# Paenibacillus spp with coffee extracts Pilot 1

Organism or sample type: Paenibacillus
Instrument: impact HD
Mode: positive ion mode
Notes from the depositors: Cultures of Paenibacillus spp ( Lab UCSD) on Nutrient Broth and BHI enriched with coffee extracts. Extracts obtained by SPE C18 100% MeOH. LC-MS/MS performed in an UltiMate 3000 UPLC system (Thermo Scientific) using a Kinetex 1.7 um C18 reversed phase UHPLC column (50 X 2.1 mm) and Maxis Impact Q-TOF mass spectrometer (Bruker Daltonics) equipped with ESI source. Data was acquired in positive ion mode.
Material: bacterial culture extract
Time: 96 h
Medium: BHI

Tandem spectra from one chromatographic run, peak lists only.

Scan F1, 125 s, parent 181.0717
70.021 ... 22
71.908 ... 3
84.003 ... 10
97.033 ... 3
98.021 ... 15
98.938 ... 22
114.020 ... 3
116.952 ... 8
125.038 ... 100
126.043 ... 8
153.073 ... 17
154.074 ... 3
179.055 ... 2
181.072 ... 73

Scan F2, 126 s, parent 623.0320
269.921 ... 5
289.929 ... 8
329.946 ... 5
331.941 ... 12
351.949 ... 8
353.944 ... 5
373.955 ... 5
393.962 ... 24
413.969 ... 14
415.964 ... 13
455.982 ... 20
457.978 ... 6
475.988 ... 23
477.985 ... 36
540.003 ... 100
541.005 ... 11
558.014 ... 33
623.032 ... 89

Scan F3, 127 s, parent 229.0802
70.021 ... 7
84.004 ... 4
125.038 ... 58
126.041 ... 3
153.073 ... 13
181.072 ... 100
182.075 ... 6

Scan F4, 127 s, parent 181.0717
70.022 ... 19
71.025 ... 4
71.909 ... 2
84.003 ... 8
97.039 ... 4
98.022 ... 3
98.937 ... 21
116.952 ... 7
125.038 ... 100
126.040 ... 7
134.965 ... 4
153.074 ... 15
166.987 ... 3
181.072 ... 91

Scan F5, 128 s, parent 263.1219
70.022 ... 7
84.041 ... 3
86.057 ... 3
98.938 ... 7
103.018 ... 12
110.036 ... 5
116.036 ... 15
120.047 ... 100
121.050 ... 7
129.069 ... 2
136.045 ... 3

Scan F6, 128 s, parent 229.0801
70.021 ... 7
84.004 ... 4
98.022 ... 2
125.038 ... 57
126.040 ... 2
153.073 ... 12
181.072 ... 100
182.075 ... 6

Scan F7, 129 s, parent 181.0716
70.021 ... 16
84.003 ... 7
86.056 ... 2
98.023 ... 6
98.938 ... 19
111.018 ... 2
114.019 ... 2
116.951 ... 5
125.038 ... 100
126.041 ... 9
134.964 ... 3
153.073 ... 14
153.110 ... 2
181.071 ... 64

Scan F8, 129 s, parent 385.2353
70.021 ... 42
86.057 ... 15
98.937 ... 40
116.952 ... 16
169.107 ... 30
183.124 ... 100
189.099 ... 27
197.106 ... 18
211.122 ... 44
267.030 ... 22
273.057 ... 20
283.083 ... 13
285.042 ... 30
286.160 ... 59
301.093 ... 34
303.054 ... 76
319.104 ... 32
345.069 ... 14

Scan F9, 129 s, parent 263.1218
70.021 ... 10
84.041 ... 4
86.056 ... 4
91.014 ... 3
93.031 ... 3
98.938 ... 6
103.017 ... 15
104.021 ... 2
110.035 ... 5
116.036 ... 23
116.950 ... 2
120.047 ... 100
121.050 ... 7
129.070 ... 2

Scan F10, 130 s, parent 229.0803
70.021 ... 6
84.004 ... 3
98.022 ... 3
125.038 ... 58
126.041 ... 3
153.073 ... 12
181.072 ... 100
182.075 ... 5
183.067 ... 3

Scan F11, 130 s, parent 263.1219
70.021 ... 10
84.040 ... 5
86.057 ... 2
93.031 ... 3
98.937 ... 5
103.017 ... 18
110.036 ... 5
116.036 ... 19
120.047 ... 100
121.050 ... 7
129.069 ... 2

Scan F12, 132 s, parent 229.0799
70.021 ... 6
84.004 ... 4
125.038 ... 54
126.040 ... 2
153.073 ... 11
181.072 ... 100
182.074 ... 6
183.067 ... 10

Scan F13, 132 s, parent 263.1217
70.021 ... 12
84.040 ... 3
86.056 ... 4
91.014 ... 2
98.937 ... 7
103.017 ... 14
110.035 ... 4
116.036 ... 19
116.952 ... 3
120.047 ... 100
121.050 ... 6
129.070 ... 3
134.964 ... 2

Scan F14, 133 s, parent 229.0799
70.021 ... 7
84.004 ... 4
125.038 ... 58
126.041 ... 2
153.073 ... 14
167.046 ... 8
168.052 ... 4
181.072 ... 100
182.074 ... 10
183.067 ... 15

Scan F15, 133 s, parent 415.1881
70.021 ... 5
91.015 ... 5
119.015 ... 6
127.053 ... 3
129.070 ... 4
136.044 ... 100
137.047 ... 8
157.069 ... 9
185.070 ... 4
209.079 ... 4
227.094 ... 43
228.098 ... 5
239.084 ... 6
244.121 ... 31
379.200 ... 13
390.170 ... 4
407.195 ... 22
408.200 ... 4

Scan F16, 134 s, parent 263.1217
70.021 ... 9
84.041 ... 4
86.056 ... 3
93.031 ... 2
98.937 ... 4
103.017 ... 10
110.036 ... 4
116.036 ... 18
120.047 ... 100
121.050 ... 5
129.069 ... 3

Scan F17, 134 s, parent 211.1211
70.021 ... 78
84.039 ... 37
86.054 ... 25
91.014 ... 29
93.006 ... 13
98.023 ... 46
103.019 ... 16
110.035 ... 94
114.057 ... 25
120.046 ... 37
132.926 ... 15
138.096 ... 48
153.034 ... 10
154.045 ... 100
155.048 ... 15
156.048 ... 15
183.123 ... 27
211.123 ... 71

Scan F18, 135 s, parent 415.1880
70.021 ... 8
91.015 ... 4
119.015 ... 9
129.070 ... 5
136.044 ... 100
137.047 ... 11
155.053 ... 4
157.070 ... 9
185.069 ... 5
209.082 ... 3
227.093 ... 39
228.095 ... 5
239.083 ... 5
244.122 ... 32
245.124 ... 4
379.201 ... 12
407.196 ... 20
408.197 ... 3

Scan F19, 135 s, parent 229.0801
70.021 ... 6
84.003 ... 3
84.040 ... 3
91.015 ... 3
98.022 ... 3
115.020 ... 2
125.038 ... 52
126.040 ... 2
136.044 ... 2
153.073 ... 11
167.046 ... 12
168.052 ... 7
181.072 ... 100
182.073 ... 11
183.067 ... 24

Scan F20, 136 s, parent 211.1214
70.022 ... 70
72.001 ... 13
83.020 ... 15
84.040 ... 33
86.055 ... 24
91.015 ... 16
93.006 ... 13
95.022 ... 15
98.023 ... 30
103.016 ... 19
110.035 ... 100
114.056 ... 28
120.047 ... 34
138.096 ... 62
154.045 ... 72
156.049 ... 15
183.124 ... 31
211.122 ... 38

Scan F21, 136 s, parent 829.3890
185.069 ... 7
227.093 ... 15
230.091 ... 4
244.121 ... 9
261.107 ... 3
330.133 ... 3
348.143 ... 5
357.164 ... 4
390.166 ... 5
407.198 ... 4
414.194 ... 3
423.181 ... 11
586.249 ... 6
587.248 ... 3
622.026 ... 3
644.007 ... 3
826.430 ... 3
829.388 ... 100

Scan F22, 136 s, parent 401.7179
70.021 ... 38
84.040 ... 35
129.070 ... 36
130.018 ... 28
136.044 ... 53
147.047 ... 59
181.108 ... 22
183.124 ... 18
200.116 ... 10
227.082 ... 22
233.108 ... 26
244.110 ... 100
245.113 ... 11
261.105 ... 16
281.182 ... 23
288.188 ... 18
299.193 ... 32
396.251 ... 12

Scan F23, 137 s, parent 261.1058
68.005 ... 5
70.021 ... 4
84.040 ... 6
86.020 ... 8
91.015 ... 4
98.938 ... 18
103.017 ... 11
116.036 ... 6
116.952 ... 6
120.047 ... 100
121.050 ... 5
130.033 ... 4
134.965 ... 4
160.084 ... 10
170.042 ... 20
170.069 ... 9
187.098 ... 9
215.096 ... 5

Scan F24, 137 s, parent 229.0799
70.022 ... 8
84.040 ... 13
91.015 ... 10
115.019 ... 6
120.047 ... 7
125.038 ... 47
130.032 ... 4
136.045 ... 7
142.034 ... 5
153.073 ... 8
154.037 ... 5
167.046 ... 60
168.053 ... 44
169.058 ... 7
181.071 ... 100
182.071 ... 49
183.067 ... 64
184.070 ... 6

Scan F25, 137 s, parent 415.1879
70.021 ... 11
86.056 ... 6
119.015 ... 6
120.047 ... 7
129.070 ... 7
136.044 ... 100
137.047 ... 9
157.069 ... 9
171.050 ... 6
185.069 ... 6
227.093 ... 41
228.096 ... 6
239.082 ... 8
244.121 ... 31
261.106 ... 11
335.080 ... 10
379.201 ... 11
407.196 ... 24

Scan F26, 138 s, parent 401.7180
70.021 ... 27
84.040 ... 28
129.070 ... 27
130.017 ... 25
136.044 ... 45
147.046 ... 61
181.108 ... 24
182.105 ... 11
183.123 ... 14
227.082 ... 25
233.108 ... 26
244.110 ... 100
245.113 ... 11
261.106 ... 16
281.181 ... 25
282.167 ... 9
299.193 ... 40
396.252 ... 13

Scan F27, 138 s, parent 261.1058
68.005 ... 6
84.040 ... 4
86.020 ... 8
91.015 ... 4
98.938 ... 12
103.017 ... 11
114.020 ... 4
116.036 ... 3
116.952 ... 4
120.047 ... 100
121.050 ... 5
158.068 ... 3
160.084 ... 13
170.041 ... 23
170.070 ... 12
187.098 ... 12
215.096 ... 5
261.106 ... 3

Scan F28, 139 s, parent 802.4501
84.040 ... 4
147.046 ... 5
183.124 ... 3
233.109 ... 4
244.110 ... 100
245.113 ... 13
261.106 ... 11
281.182 ... 4
299.193 ... 10
396.252 ... 3
407.185 ... 5
504.241 ... 33
505.244 ... 10
531.326 ... 4
559.322 ... 19
560.324 ... 7
603.312 ... 4
802.449 ... 67

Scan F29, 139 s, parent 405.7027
70.021 ... 7
84.040 ... 6
91.015 ... 6
119.015 ... 11
120.047 ... 8
129.070 ... 20
130.017 ... 10
136.044 ... 100
137.048 ... 8
147.014 ... 12
147.046 ... 22
181.072 ... 11
227.082 ... 10
239.131 ... 8
240.116 ... 8
244.110 ... 52
245.112 ... 12
391.187 ... 5

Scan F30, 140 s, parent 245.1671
86.056 ... 70
130.032 ... 29
131.040 ... 12
132.048 ... 12
143.043 ... 8
144.050 ... 14
146.030 ... 10
156.052 ... 15
157.060 ... 50
158.066 ... 14
167.046 ... 58
168.053 ... 55
170.070 ... 37
171.077 ... 51
172.085 ... 95
182.071 ... 100
183.075 ... 11
228.081 ... 12

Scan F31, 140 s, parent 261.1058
68.005 ... 7
70.022 ... 3
84.040 ... 5
86.020 ... 11
91.014 ... 5
98.938 ... 11
103.017 ... 11
116.951 ... 4
120.047 ... 100
121.050 ... 5
152.028 ... 3
158.067 ... 3
160.084 ... 12
170.041 ... 26
170.069 ... 12
187.098 ... 12
215.096 ... 6
261.105 ... 3

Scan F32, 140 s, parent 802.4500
84.040 ... 3
147.047 ... 5
181.108 ... 3
233.109 ... 5
244.110 ... 100
245.113 ... 12
261.106 ... 9
281.182 ... 4
299.193 ... 11
396.252 ... 3
407.184 ... 7
504.241 ... 32
505.245 ... 9
531.326 ... 4
559.322 ... 17
560.326 ... 6
603.313 ... 4
802.450 ... 60

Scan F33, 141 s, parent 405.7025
70.021 ... 7
84.040 ... 6
91.015 ... 7
119.015 ... 9
120.047 ... 8
129.070 ... 16
130.018 ... 8
136.044 ... 100
137.047 ... 9
147.014 ... 11
147.047 ... 20
181.072 ... 11
227.082 ... 9
239.130 ... 8
240.115 ... 9
244.110 ... 51
245.113 ... 10
391.188 ... 5

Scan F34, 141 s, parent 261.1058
68.006 ... 6
84.040 ... 7
86.020 ... 13
91.015 ... 6
98.938 ... 15
103.017 ... 12
110.036 ... 4
114.020 ... 4
116.952 ... 6
120.047 ... 100
121.050 ... 6
158.068 ... 3
160.084 ... 16
169.034 ... 3
170.042 ... 27
170.069 ... 11
187.098 ... 14
215.096 ... 6

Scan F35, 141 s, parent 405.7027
70.021 ... 7
84.040 ... 6
91.015 ... 6
119.015 ... 10
120.047 ... 11
129.070 ... 18
130.017 ... 8
136.044 ... 100
137.047 ... 8
147.014 ... 10
147.047 ... 19
181.072 ... 11
227.083 ... 9
239.131 ... 9
240.115 ... 8
244.110 ... 54
245.111 ... 9
391.188 ... 6

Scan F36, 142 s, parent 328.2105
70.022 ... 36
72.037 ... 9
84.040 ... 4
86.056 ... 7
98.022 ... 4
110.036 ... 5
119.015 ... 2
120.047 ... 5
129.069 ... 4
136.045 ... 10
169.107 ... 8
183.124 ... 7
197.106 ... 2
229.134 ... 100
230.138 ... 7
244.147 ... 3

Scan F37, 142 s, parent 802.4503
84.040 ... 5
147.047 ... 5
233.110 ... 5
244.110 ... 100
245.113 ... 13
261.106 ... 9
281.181 ... 4
299.194 ... 9
396.252 ... 4
407.185 ... 5
417.243 ... 3
504.241 ... 29
505.245 ... 9
531.328 ... 4
559.322 ... 18
560.325 ... 5
603.313 ... 5
802.449 ... 53

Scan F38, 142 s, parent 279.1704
70.021 ... 18
72.038 ... 6
84.040 ... 30
86.056 ... 12
98.937 ... 16
110.035 ... 8
116.036 ... 39
116.952 ... 5
120.046 ... 11
129.070 ... 100
130.074 ... 6
136.044 ... 5
183.125 ... 7
210.138 ... 10
212.117 ... 7
230.129 ... 16
256.148 ... 17
263.157 ... 5

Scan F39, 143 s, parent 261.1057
68.005 ... 4
86.020 ... 16
91.015 ... 5
98.938 ... 10
103.017 ... 12
114.020 ... 13
116.951 ... 3
120.047 ... 100
121.050 ... 7
131.017 ... 4
160.084 ... 7
169.034 ... 6
170.042 ... 53
170.069 ... 10
171.046 ... 3
187.098 ... 6
233.109 ... 4
261.106 ... 8

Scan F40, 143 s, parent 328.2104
70.021 ... 41
72.038 ... 8
84.040 ... 3
86.056 ... 6
98.022 ... 3
110.035 ... 4
120.046 ... 2
129.070 ... 4
136.044 ... 7
169.106 ... 15
183.124 ... 10
197.105 ... 3
229.134 ... 100
230.137 ... 7
231.145 ... 2

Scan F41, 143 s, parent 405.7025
70.022 ... 9
86.056 ... 8
119.015 ... 10
120.047 ... 18
129.070 ... 24
130.018 ... 8
136.044 ... 100
137.047 ... 9
143.087 ... 6
147.014 ... 14
147.046 ... 16
181.072 ... 9
187.083 ... 15
227.081 ... 9
239.130 ... 8
240.116 ... 10
244.110 ... 46
245.113 ... 8

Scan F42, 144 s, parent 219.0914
91.015 ... 13
93.032 ... 3
98.937 ... 33
103.017 ... 27
105.034 ... 7
110.035 ... 6
112.999 ... 10
116.951 ... 11
118.031 ... 5
120.047 ... 100
121.050 ... 6
128.027 ... 14
129.038 ... 7
130.034 ... 2
131.039 ... 2
134.964 ... 8
144.050 ... 3
146.067 ... 23

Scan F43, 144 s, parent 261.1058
68.005 ... 3
86.020 ... 22
91.015 ... 4
103.017 ... 11
114.020 ... 17
120.047 ... 100
121.050 ... 5
126.009 ... 3
131.017 ... 4
141.035 ... 2
153.037 ... 2
169.034 ... 7
170.042 ... 72
170.069 ... 8
171.045 ... 4
233.108 ... 5
261.105 ... 9

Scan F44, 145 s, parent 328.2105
70.021 ... 43
71.025 ... 2
72.038 ... 7
84.039 ... 3
86.056 ... 5
98.022 ... 3
110.036 ... 4
120.047 ... 2
129.070 ... 4
132.069 ... 2
136.044 ... 3
169.107 ... 28
183.124 ... 6
197.105 ... 4
229.134 ... 100
230.137 ... 7

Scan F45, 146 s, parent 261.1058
68.005 ... 3
86.020 ... 21
91.015 ... 4
103.017 ... 11
114.020 ... 19
120.047 ... 100
121.050 ... 6
126.009 ... 3
131.017 ... 4
136.044 ... 2
153.038 ... 3
158.004 ... 2
169.034 ... 8
170.042 ... 76
170.069 ... 9
171.045 ... 5
233.108 ... 5
261.105 ... 8

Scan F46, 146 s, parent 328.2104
70.021 ... 58
72.037 ... 9
84.041 ... 5
86.056 ... 9
98.022 ... 4
110.035 ... 7
120.047 ... 6
129.069 ... 8
132.070 ... 3
136.044 ... 4
169.106 ... 32
183.124 ... 8
197.105 ... 5
215.118 ... 18
229.134 ... 100
230.137 ... 8
231.148 ... 4
244.146 ... 2

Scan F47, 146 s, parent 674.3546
70.021 ... 3
143.087 ... 2
147.047 ... 12
171.086 ... 3
227.082 ... 4
233.109 ... 17
234.112 ... 3
244.110 ... 100
245.114 ... 14
261.106 ... 14
262.109 ... 3
268.148 ... 5
376.177 ... 4
407.185 ... 4
504.241 ... 17
505.244 ... 5

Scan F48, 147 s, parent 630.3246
120.047 ... 3
129.070 ... 6
130.017 ... 3
147.047 ... 18
222.103 ... 3
227.082 ... 6
240.115 ... 7
244.110 ... 100
245.113 ... 16
337.174 ... 3
359.197 ... 3
369.182 ... 8
387.194 ... 8
391.189 ... 11
392.191 ... 3
456.255 ... 2
484.251 ... 4
630.324 ... 23

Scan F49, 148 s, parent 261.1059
68.005 ... 3
86.020 ... 24
91.015 ... 4
98.938 ... 3
103.017 ... 11
114.020 ... 17
120.047 ... 100
121.050 ... 6
126.009 ... 3
131.017 ... 4
153.038 ... 3
158.003 ... 3
169.034 ... 8
170.042 ... 76
170.069 ... 9
171.045 ... 4
233.108 ... 4
261.106 ... 8

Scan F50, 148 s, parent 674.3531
70.021 ... 3
143.088 ... 2
147.047 ... 12
171.086 ... 3
227.082 ... 4
233.109 ... 15
234.112 ... 3
244.110 ... 100
245.113 ... 13
261.106 ... 10
268.149 ... 5
407.184 ... 5
504.242 ... 17
505.245 ... 5

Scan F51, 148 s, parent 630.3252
120.047 ... 3
129.070 ... 6
130.018 ... 3
147.047 ... 18
217.111 ... 2
222.103 ... 4
227.082 ... 7
240.115 ... 8
244.110 ... 100
245.113 ... 16
337.176 ... 3
359.198 ... 3
369.182 ... 9
387.194 ... 8
391.189 ... 10
392.191 ... 3
484.250 ... 4
630.324 ... 23

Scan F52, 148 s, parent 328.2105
70.022 ... 92
72.037 ... 16
84.040 ... 16
86.056 ... 39
110.036 ... 17
120.047 ... 16
129.070 ... 23
130.033 ... 5
136.044 ... 11
147.081 ... 6
169.106 ... 52
183.123 ... 12
185.141 ... 9
197.103 ... 7
215.117 ... 30
229.134 ... 100
230.137 ... 7
244.147 ... 8

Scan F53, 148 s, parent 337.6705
70.021 ... 49
72.038 ... 24
84.040 ... 14
116.036 ... 31
120.046 ... 12
129.070 ... 18
130.017 ... 39
136.044 ... 60
143.087 ... 84
147.046 ... 69
171.086 ... 14
181.108 ... 12
227.082 ... 24
233.109 ... 59
244.110 ... 100
245.113 ... 9
261.106 ... 22
299.193 ... 16

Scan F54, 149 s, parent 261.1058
68.005 ... 2
86.020 ... 20
91.015 ... 4
98.938 ... 4
103.017 ... 10
114.020 ... 19
120.047 ... 100
121.050 ... 5
126.009 ... 3
131.017 ... 4
153.038 ... 3
169.034 ... 7
170.042 ... 76
170.069 ... 11
171.045 ... 5
233.108 ... 5
261.106 ... 9

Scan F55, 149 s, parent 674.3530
70.022 ... 3
143.088 ... 3
147.047 ... 12
171.086 ... 3
227.083 ... 4
233.109 ... 17
234.112 ... 3
244.110 ... 100
245.113 ... 14
261.106 ... 12
262.109 ... 2
268.148 ... 5
376.178 ... 3
407.185 ... 4
504.241 ... 15
505.243 ... 4

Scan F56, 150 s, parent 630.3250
129.070 ... 7
147.046 ... 20
183.099 ... 5
227.090 ... 12
229.135 ... 20
240.115 ... 8
244.110 ... 100
245.112 ... 16
255.091 ... 17
272.119 ... 17
369.182 ... 9
375.170 ... 5
387.194 ... 8
391.189 ... 10
403.169 ... 5
518.236 ... 15
614.297 ... 15
630.324 ... 20

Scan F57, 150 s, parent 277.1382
70.021 ... 7
84.004 ... 5
84.041 ... 7
86.056 ... 50
91.015 ... 11
98.937 ... 5
103.017 ... 10
107.013 ... 48
110.036 ... 5
119.015 ... 12
120.047 ... 100
121.031 ... 6
121.049 ... 5
129.070 ... 6
136.044 ... 64
166.059 ... 9
171.086 ... 8
204.116 ... 9

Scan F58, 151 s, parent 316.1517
70.021 ... 15
104.016 ... 3
112.052 ... 9
140.051 ... 3
141.073 ... 4
157.080 ... 5
183.099 ... 14
185.067 ... 3
195.052 ... 6
200.127 ... 20
212.081 ... 3
213.065 ... 18
227.093 ... 9
229.134 ... 6
255.091 ... 11
272.119 ... 100
273.122 ... 9
298.137 ... 2

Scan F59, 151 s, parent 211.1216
70.021 ... 30
86.057 ... 23
98.022 ... 27
110.033 ... 3
111.991 ... 4
114.056 ... 11
126.046 ... 4
127.053 ... 5
137.040 ... 5
138.097 ... 50
153.037 ... 17
154.045 ... 100
155.050 ... 8
155.125 ... 16
166.095 ... 2
183.124 ... 26
194.093 ... 3
211.122 ... 29

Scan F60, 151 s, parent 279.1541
69.027 ... 7
70.021 ... 12
84.004 ... 7
84.040 ... 8
86.056 ... 95
91.015 ... 11
98.938 ... 9
103.017 ... 6
107.013 ... 29
110.035 ... 9
119.015 ... 10
120.047 ... 100
121.051 ... 6
129.070 ... 9
136.044 ... 35
137.048 ... 4
166.058 ... 13
171.085 ... 4
